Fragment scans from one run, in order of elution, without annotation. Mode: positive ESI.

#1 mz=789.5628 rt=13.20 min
115.074:3 117.091:4 144.081:3 151.083:3 155.094:3 159.095:4 184.074:3 184.231:3 195.070:3 205.161:3 217.114:3 223.175:3 233.935:4 307.142:4 313.212:3 315.195:3 321.237:4 357.275:8 377.026:3 387.343:3 397.281:6 405.160:3 415.278:8 416.291:4 433.295:5 465.298:3 471.372:3 493.302:3 549.821:3 551.416:3 617.214:3 722.976:3 757.275:4 786.603:4 787.545:4 789.563:100

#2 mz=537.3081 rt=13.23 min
142.943:14 158.072:18 171.116:15 172.011:14 173.130:14 179.146:16 209.037:13 239.166:14 242.262:13 249.107:12 254.938:14 319.818:15 320.956:13 324.176:13 344.011:13 345.037:14 365.130:15 366.187:16 367.157:13 397.288:13 421.750:13 428.357:13 454.691:13 463.309:15 492.151:13 497.289:12 507.142:15 509.292:25 510.172:14 510.295:17 519.422:14 522.254:17 534.332:13 535.272:77 535.324:40 537.307:100

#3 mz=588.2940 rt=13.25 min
288.146:20 289.150:5 301.155:100 302.157:19

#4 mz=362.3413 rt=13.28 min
91.054:10 93.069:12 97.100:10 97.995:14 109.104:21 110.061:10 123.115:10 140.046:10 142.122:11 144.007:11 145.104:11 149.023:12 155.129:10 168.136:10 173.063:9 177.130:9 180.140:16 191.068:11 191.227:13 198.973:9 208.095:9 208.170:10 225.136:9 227.109:11 237.227:12 240.807:13 243.132:10 254.199:11 289.257:11 293.097:11 308.163:10 327.064:12 332.949:12 345.288:9 347.219:10 362.340:100

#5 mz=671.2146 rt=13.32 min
161.130:8 193.112:10 209.149:11 234.148:8 299.195:10 302.284:8 322.678:8 333.122:11 340.060:8 343.219:10 357.288:9 400.265:8 438.953:9 453.929:9 455.179:9 473.140:8 551.316:8 576.196:10 589.184:10 594.196:23 595.187:9 607.201:9 610.178:10 625.198:10 628.229:8 630.283:9 635.198:100 635.313:9 636.203:42 637.201:11 644.228:14 645.224:11 651.220:8 668.400:15 668.449:15 671.217:23

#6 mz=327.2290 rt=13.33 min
98.966:5 100.956:6 109.099:13 119.956:5 121.102:7 124.086:5 135.113:5 139.107:6 143.009:7 160.976:6 165.126:6 173.134:6 174.145:5 176.987:8 192.872:17 194.873:6 197.099:6 201.937:6 207.124:7 208.885:6 213.123:5 230.862:5 231.866:6 232.856:7 233.901:8 235.899:7 241.155:6 245.881:5 256.133:6 257.271:7 261.895:6 284.301:7 285.288:6 322.107:5 325.211:13 327.230:100

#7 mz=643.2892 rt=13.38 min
137.012:2 140.077:2 165.998:2 173.134:2 174.043:2 184.050:2 197.077:2 200.088:2 205.204:2 237.221:2 258.100:2 291.197:2 312.902:2 322.264:2 329.130:2 341.245:2 345.211:2 357.276:3 374.195:2 403.269:2 408.323:2 457.336:2 468.248:2 475.310:2 483.288:2 516.242:2 539.238:3 552.206:2 555.237:2 577.344:2 578.171:2 583.272:2 594.472:2 640.544:2 641.591:2 643.289:100

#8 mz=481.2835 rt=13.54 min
99.858:10 109.102:13 123.114:7 138.089:7 142.129:8 145.094:8 175.033:8 181.060:9 191.181:7 207.116:7 211.050:8 213.036:8 226.124:8 227.990:7 241.069:8 282.990:7 287.057:7 288.078:7 293.120:8 306.313:9 309.693:10 310.775:8 340.272:9 343.238:9 347.178:13 355.037:8 387.105:8 408.407:9 415.082:9 437.255:9 445.666:8 456.265:8 462.400:7 478.388:21 479.389:8 481.282:100

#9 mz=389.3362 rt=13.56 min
86.061:9 107.089:7 111.048:7 117.955:7 121.033:7 147.974:9 148.118:8 149.023:100 151.191:9 153.125:7 158.988:7 161.128:9 165.067:7 173.131:9 176.989:8 181.157:7 185.009:13 199.074:8 209.094:7 226.986:9 241.103:7 241.159:8 255.176:12 269.114:9 280.111:7 287.121:7 296.331:9 321.145:7 325.179:13 329.174:7 343.223:8 345.242:7 346.197:8 350.095:7 372.187:7 387.169:7

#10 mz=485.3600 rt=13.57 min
90.113:3 106.976:3 109.108:2 113.133:3 116.072:3 120.081:3 126.134:3 148.047:3 166.057:2 173.142:3 175.077:3 177.837:3 189.002:2 193.165:3 195.071:3 197.996:3 205.027:3 217.205:3 240.064:3 314.162:3 321.045:3 322.215:3 359.195:3 376.271:3 377.235:3 408.311:3 411.449:3 412.930:4 429.212:3 434.893:2 438.249:3 439.336:4 443.366:3 454.488:3 474.943:3 485.361:100

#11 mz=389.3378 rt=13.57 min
93.976:6 123.061:8 137.005:8 139.119:7 146.054:7 148.117:7 149.023:100 149.142:7 150.029:9 151.073:6 154.807:7 156.183:6 163.075:7 171.116:7 174.093:7 204.910:8 209.083:7 210.099:8 221.113:7 223.208:6 233.039:6 258.084:6 261.184:7 283.267:6 285.110:8 305.670:6 307.178:6 343.167:6 345.170:6 359.210:7 367.218:7 371.171:8 383.371:6 387.277:6 387.386:8 389.333:14

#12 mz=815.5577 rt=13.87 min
94.127:12 157.107:8 173.118:8 175.154:8 177.127:12 185.114:8 186.121:16 191.115:9 238.140:9 239.138:9 244.169:7 255.164:9 291.167:8 328.954:9 331.218:10 345.093:8 356.289:8 389.252:12 447.293:9 467.315:9 505.661:8 564.365:8 579.443:9 584.997:9 593.276:8 621.424:8 623.425:8 634.382:8 719.480:8 737.506:10 742.616:8 745.967:10 750.513:8 751.488:9 778.575:8 815.566:100

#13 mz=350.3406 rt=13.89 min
109.073:6 109.100:8 123.085:7 124.073:6 139.149:6 140.105:7 141.088:6 148.120:6 149.913:4 155.917:7 159.078:6 160.984:6 162.911:4 177.126:12 178.054:5 183.094:7 183.116:6 189.005:6 204.177:5 211.097:5 230.168:5 232.175:5 239.117:4 256.244:5 264.044:4 265.127:5 293.229:4 303.234:6 305.274:5 307.187:4 309.190:6 320.088:5 330.170:6 335.176:5 335.231:5 350.341:100

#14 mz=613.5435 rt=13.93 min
121.097:8 143.109:8 157.098:5 163.145:5 181.120:6 181.945:6 189.084:7 195.084:7 195.128:5 213.120:6 221.196:6 233.139:6 277.178:6 294.238:5 304.018:5 314.275:5 332.116:6 333.214:7 339.195:5 341.215:7 367.176:5 367.287:6 414.208:8 420.168:6 443.165:6 447.422:5 452.947:5 482.148:6 527.289:6 543.441:6 562.520:6 597.491:5 603.086:5 610.956:6 611.400:8 613.544:100

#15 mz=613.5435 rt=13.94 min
109.102:7 134.092:9 135.076:8 139.142:10 147.074:8 148.110:7 151.161:7 187.110:10 199.080:9 201.022:8 234.063:8 244.106:9 262.210:7 269.120:8 277.129:10 305.145:10 305.924:9 314.152:8 314.275:16 337.163:10 341.292:8 352.178:9 357.198:8 394.330:7 405.332:9 410.382:10 432.365:10 433.109:9 442.094:9 453.374:9 499.241:8 517.137:8 566.284:9 593.286:8 610.396:10 613.545:100

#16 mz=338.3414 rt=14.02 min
95.091:10 109.102:10 121.063:8 124.073:7 125.067:7 138.087:7 142.167:11 147.089:8 149.135:8 158.998:7 163.145:7 179.969:7 184.180:9 184.985:8 185.009:8 199.153:11 201.011:10 201.169:11 205.016:7 225.169:9 230.144:8 231.969:8 237.056:7 239.089:8 241.233:7 253.127:7 254.158:7 256.295:7 259.167:7 270.211:7 273.202:10 291.971:7 295.217:11 296.202:9 336.229:7 338.340:100

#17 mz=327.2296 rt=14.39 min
106.968:6 115.962:9 116.974:9 128.960:5 145.106:5 146.985:4 158.964:12 184.121:4 185.071:5 202.869:8 203.088:4 204.885:4 210.890:5 212.880:8 215.267:5 215.891:8 217.884:13 220.870:4 228.895:5 229.900:5 230.860:9 230.886:7 233.853:4 233.900:7 238.876:7 239.879:5 243.884:17 246.139:6 256.830:4 261.893:8 281.187:5 292.756:5 301.300:5 311.073:5 325.217:9 327.229:100

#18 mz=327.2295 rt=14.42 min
67.052:6 111.084:5 123.079:6 129.044:5 137.135:6 140.998:6 145.102:6 149.072:6 156.069:5 186.217:5 187.232:6 189.106:5 191.024:5 192.870:9 204.859:5 206.876:5 209.086:5 212.891:6 215.888:11 217.886:9 220.868:9 228.899:8 230.865:5 235.892:7 237.904:5 243.879:11 249.732:5 251.903:10 254.951:6 258.883:6 261.027:6 261.067:5 261.895:6 299.172:6 325.213:36 327.229:100

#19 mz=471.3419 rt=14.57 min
116.053:10 128.145:11 133.023:90 138.131:8 155.018:8 170.041:8 172.117:9 177.122:9 182.098:8 187.018:8 191.098:10 202.013:10 202.089:9 203.054:9 203.162:11 242.185:10 271.172:10 273.130:8 274.798:8 284.128:10 285.188:9 323.236:9 348.951:9 350.230:8 368.324:8 371.869:8 383.281:8 399.165:10 400.982:9 415.164:8 456.028:10 469.235:10 469.319:12 469.381:8 469.433:9 471.345:100

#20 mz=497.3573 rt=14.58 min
57.917:8 133.022:100 134.023:8 146.913:10 151.003:8 153.027:10 164.068:8 181.969:9 190.004:8 200.125:12 209.077:9 217.805:8 224.100:8 236.747:8 273.827:8 291.944:8 293.172:9 297.119:9 317.147:8 329.048:10 354.858:9 356.222:10 363.079:8 409.312:11 415.192:8 423.181:9 426.791:13 431.122:10 437.231:9 457.390:8 479.246:9 481.494:10 494.465:8 494.566:15 495.230:13 497.358:83

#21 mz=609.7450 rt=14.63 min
104.994:19 157.977:10 158.970:11 175.978:9 183.043:9 215.019:12 217.038:10 241.073:10 249.047:9 252.201:10 270.181:11 283.260:10 285.799:9 286.821:10 313.201:23 322.200:11 329.314:10 351.221:13 367.036:11 371.238:10 390.849:12 409.277:16 437.284:9 455.243:9 467.315:10 467.797:9 471.338:21 517.530:10 525.387:12 525.841:15 561.959:10 580.966:10 604.392:12 606.685:17 609.746:100

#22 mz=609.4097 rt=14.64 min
104.989:9 114.850:10 159.970:9 175.983:18 177.979:8 186.124:20 201.053:8 244.069:10 247.081:9 271.205:9 331.225:8 341.098:10 351.731:9 376.209:8 380.256:9 392.269:8 400.265:9 409.275:10 423.274:8 447.283:12 468.253:8 468.313:9 471.342:12 475.338:8 495.323:8 505.338:19 545.105:9 606.347:8 607.366:9 609.411:100

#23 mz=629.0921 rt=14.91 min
148.125:12 158.960:15 199.206:11 203.099:10 281.821:13 302.208:10 322.215:11 327.233:10 330.940:10 380.741:12 391.207:12 409.276:10 438.280:11 439.282:10 447.324:14 448.303:10 466.803:10 467.298:10 467.807:10 475.295:14 525.830:11 551.371:10 557.094:10 586.409:9 586.475:10 612.407:14 624.121:12 627.188:11 629.092:100

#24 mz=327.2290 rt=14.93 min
99.965:10 115.962:22 116.972:15 120.975:11 158.963:12 172.118:9 172.985:10 174.983:8 178.038:8 185.876:10 192.872:15 192.919:9 211.938:8 215.887:23 216.889:9 217.882:15 219.246:9 220.260:10 220.873:16 221.873:9 222.048:9 230.862:13 232.862:9 233.900:25 234.899:16 238.880:39 243.887:14 251.958:9 253.905:14 256.886:9 261.890:15 296.058:9 321.249:11 325.146:9 325.216:12 327.229:100

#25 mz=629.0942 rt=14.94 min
76.968:6 131.073:6 139.107:6 170.093:8 174.067:7 175.139:6 233.180:7 244.169:7 255.161:6 281.047:6 313.202:6 351.738:6 389.252:11 400.779:6 438.291:11 447.305:6 496.331:16 496.839:8 504.313:6 525.347:7 525.848:6 530.381:7 583.076:7 584.387:7 601.136:7 612.402:7 629.094:100

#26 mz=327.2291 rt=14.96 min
109.100:8 115.964:13 116.055:8 117.956:8 119.085:9 140.072:8 171.118:10 174.988:14 182.968:9 185.875:15 186.223:12 189.828:9 190.813:10 192.871:23 194.876:9 210.883:17 212.882:9 215.891:16 217.881:13 218.889:14 220.866:11 228.898:13 230.897:16 233.898:17 235.897:9 238.874:20 243.887:12 246.887:10 251.911:14 256.898:13 257.902:10 261.895:15 263.895:9 281.907:9 325.214:17 327.230:100

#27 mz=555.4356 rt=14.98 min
91.053:8 116.990:9 132.985:7 142.941:7 161.062:12 173.082:6 208.931:6 263.144:9 276.147:6 278.007:6 313.174:7 317.186:6 329.228:7 341.245:6 343.239:8 351.332:8 356.950:8 357.198:7 371.260:7 380.346:7 387.215:7 418.186:6 418.219:8 429.163:7 447.137:6 457.928:6 470.859:6 482.586:7 508.957:6 537.411:8 552.295:8 552.375:9 552.641:9 553.386:11 553.430:6 555.433:100

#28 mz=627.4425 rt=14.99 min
107.967:23 157.104:29 186.126:25 191.087:24 194.111:24 215.139:24 216.158:27 303.222:23 342.220:23 380.241:45 389.250:52 429.285:23 435.466:23 436.284:26 437.273:25 448.304:26 458.306:23 458.788:21 467.311:33 496.304:22 496.348:25 496.815:24 505.339:39 525.365:43 584.406:25 607.395:25 621.400:31 622.414:27 623.380:28 624.161:24 624.378:100 625.381:31 627.437:22

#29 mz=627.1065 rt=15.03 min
135.074:43 157.101:46 175.138:60 186.122:50 197.122:42 211.033:47 215.942:42 233.177:61 245.154:46 293.202:62 313.198:52 322.718:64 331.204:81 343.220:43 360.980:42 371.238:74 390.262:52 438.298:94 447.288:75 448.292:42 467.310:79 467.813:49 495.323:47 505.334:68 516.852:44 525.350:82 554.394:41 554.881:44 577.049:60 583.388:44 603.917:43 606.553:46 607.390:44 621.416:100 624.385:76 625.392:61

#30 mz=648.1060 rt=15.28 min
117.091:16 142.940:15 170.965:16 193.046:13 233.176:14 236.129:14 273.192:14 313.201:22 314.219:17 332.220:13 365.149:16 371.347:15 380.252:13 380.745:13 389.251:23 390.253:13 403.050:14 409.256:16 409.323:14 438.282:15 447.286:24 496.309:19 497.071:16 505.335:15 525.858:17 560.575:17 605.495:13 620.381:13 621.412:14 648.104:100

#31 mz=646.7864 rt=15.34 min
157.102:42 158.968:37 173.116:40 187.121:36 215.149:34 273.182:41 273.945:35 331.205:45 331.258:49 380.247:100 389.251:77 389.321:38 390.256:63 409.764:65 410.398:35 438.787:41 447.292:44 467.306:62 467.810:60 496.332:73 502.746:34 505.345:37 525.352:63 554.384:35 563.373:89 603.394:42 621.414:66 641.410:41 643.062:40

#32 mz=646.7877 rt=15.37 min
117.090:42 157.102:54 175.131:68 197.113:70 244.165:44 313.201:69 342.720:77 389.248:56 390.255:56 409.263:46 437.288:51 438.528:43 439.807:46 448.289:41 495.314:42 496.398:41 506.333:42 524.840:52 525.345:100 526.358:45 545.351:44 545.918:55 554.372:60 611.900:42 621.414:62 626.202:58 639.081:46 642.896:46 644.449:51

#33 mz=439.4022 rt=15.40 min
104.991:6 144.999:5 151.120:6 155.089:7 160.994:7 166.093:5 171.009:6 171.850:6 190.900:6 194.884:7 211.068:6 214.251:6 233.091:6 250.165:6 252.134:6 259.113:5 271.074:6 279.058:5 295.115:6 305.111:6 325.226:6 327.114:6 327.225:6 328.230:6 329.903:5 339.107:7 339.239:6 355.176:7 371.169:6 372.145:5 373.150:8 373.234:8 397.300:6 436.424:6 437.241:7 439.404:100

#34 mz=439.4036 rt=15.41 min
133.104:4 134.057:4 140.986:6 158.087:5 163.147:3 185.006:4 185.047:5 189.013:3 199.020:4 205.044:5 206.084:4 209.074:3 213.016:4 241.978:4 245.132:4 248.004:4 263.076:3 267.135:4 268.312:4 289.301:4 294.139:5 299.240:4 299.856:4 301.176:4 327.227:7 328.226:4 371.158:3 374.240:4 382.352:4 395.156:4 422.379:5 436.329:5 436.449:4 437.201:4 437.280:4 439.403:100

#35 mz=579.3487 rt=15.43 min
143.945:7 147.038:10 183.059:12 200.099:10 203.031:10 214.073:7 227.088:12 248.251:8 276.084:6 312.084:10 320.344:6 324.169:6 328.233:10 329.141:7 335.887:7 359.003:8 373.235:8 427.291:8 429.167:7 441.200:6 447.237:8 451.873:9 466.774:6 497.989:9 509.966:7 520.397:10 523.316:9 549.025:6 550.274:9 556.361:7 562.384:6 576.363:7 576.408:8 576.499:8 577.403:9 579.350:100

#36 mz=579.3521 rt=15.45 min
116.969:14 142.940:21 147.040:10 164.919:13 165.088:12 168.092:17 203.068:12 214.117:10 216.128:10 251.141:10 272.151:15 280.008:11 305.305:16 309.147:12 327.233:10 330.947:16 331.095:11 351.134:11 377.150:14 413.128:12 415.285:12 423.663:12 459.246:10 493.244:10 513.402:14 522.266:11 523.217:12 540.932:12 548.494:13 560.452:14 565.385:13 576.413:14 576.642:17 577.373:12 577.483:12 579.350:100

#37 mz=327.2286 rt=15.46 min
115.965:17 117.957:7 119.961:6 167.997:6 174.866:7 192.878:11 194.872:10 200.023:6 202.860:12 204.859:6 205.885:6 210.882:10 215.891:17 216.885:6 220.871:23 221.874:8 222.863:6 228.894:13 231.860:6 233.899:18 234.827:8 235.896:12 238.878:6 239.880:7 243.886:13 244.888:8 245.876:10 249.151:7 251.907:9 256.892:10 257.892:9 261.889:8 325.180:6 325.215:11 325.264:7 327.229:100

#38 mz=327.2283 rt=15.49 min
115.962:9 143.052:5 145.876:5 174.858:7 176.002:5 185.060:5 186.874:6 187.872:5 192.874:15 194.866:5 195.873:5 210.883:9 215.889:14 219.888:5 220.869:13 221.868:8 228.892:18 230.869:10 231.865:8 232.865:11 233.900:23 235.900:7 236.893:7 238.880:6 243.882:19 244.890:5 254.926:6 261.859:6 261.898:18 263.887:6 264.891:5 287.907:5 308.289:5 325.158:5 325.214:12 327.228:100

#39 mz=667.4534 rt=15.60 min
159.136:12 186.122:12 223.024:17 232.954:12 233.176:12 291.214:11 299.161:12 339.049:14 351.723:26 352.178:15 371.237:13 375.230:11 400.759:14 409.767:15 437.289:12 438.292:18 445.272:12 525.355:12 554.890:10 620.515:11 648.128:11 650.194:14 658.885:11 664.515:14 665.489:10 665.858:21 667.452:100

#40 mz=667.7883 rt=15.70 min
97.067:5 124.871:4 194.133:4 197.114:4 215.141:5 248.160:8 292.168:4 331.210:4 371.235:4 389.250:9 390.262:5 401.272:4 408.760:4 409.262:4 430.168:4 438.228:4 446.237:4 447.295:8 466.293:4 467.311:7 511.510:4 545.931:4 553.373:4 554.376:6 563.379:6 608.590:4 617.853:4 619.055:4 632.415:4 661.064:5 662.788:4 662.850:4 663.116:4 667.786:100

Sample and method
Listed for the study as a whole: Homo sapiens, Rattus norvegicus
MS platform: maXis
Preparation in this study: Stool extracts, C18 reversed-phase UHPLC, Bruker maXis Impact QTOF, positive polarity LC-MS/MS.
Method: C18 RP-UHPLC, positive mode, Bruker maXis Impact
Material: stool
Data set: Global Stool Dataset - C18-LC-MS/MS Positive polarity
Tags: Stool
